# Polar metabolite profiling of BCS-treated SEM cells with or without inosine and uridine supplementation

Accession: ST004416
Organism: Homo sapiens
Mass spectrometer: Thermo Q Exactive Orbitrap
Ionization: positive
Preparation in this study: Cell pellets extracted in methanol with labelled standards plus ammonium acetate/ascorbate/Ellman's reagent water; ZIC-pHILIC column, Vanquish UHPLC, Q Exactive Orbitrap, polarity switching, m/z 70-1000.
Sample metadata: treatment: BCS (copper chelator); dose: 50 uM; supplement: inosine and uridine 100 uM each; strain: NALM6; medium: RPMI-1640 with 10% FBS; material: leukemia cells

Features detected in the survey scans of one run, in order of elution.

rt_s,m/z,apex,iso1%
40,230.202,5.1e4,-
41,398.178,5.7e4,-
43,98.071,2.1e5,-
43,103.087,1.5e5,-
43,140.082,1.4e5,-
43,156.077,1.3e5,-
43,114.066,9.2e4,-
43,129.066,7.4e4,-
43,141.066,7.0e4,-
43,152.071,6.7e4,-
43,648.404,5.7e4,-
44,142.086,8.7e4,-
44,167.034,5.2e4,-
44,164.067,5.0e4,-
45,179.107,5.5e4,-
45,343.154,5.2e4,-
46,285.289,5.8e4,-
47,71.939,9.1e5,-
47,72.162,9.2e4,-
47,343.295,7.4e4,-
49,71.085,6.0e4,-
49,123.117,5.8e4,-
50,212.201,5.4e4,-
51,151.112,5.7e4,-
51,132.065,5.3e4,-
51,211.096,5.0e4,-
52,184.133,6.7e4,-
52,173.136,5.8e4,-
52,170.081,4.9e4,-
53,124.039,8.2e4,-
53,449.337,6.6e4,-
53,73.076,6.4e4,-
53,537.536,6.2e4,-
54,302.243,7.5e4,-
56,419.236,6.0e4,-
56,193.122,5.8e4,-
56,254.121,5.8e4,-
56,154.086,5.5e4,-
56,155.081,4.9e4,-
57,172.097,7.2e4,-
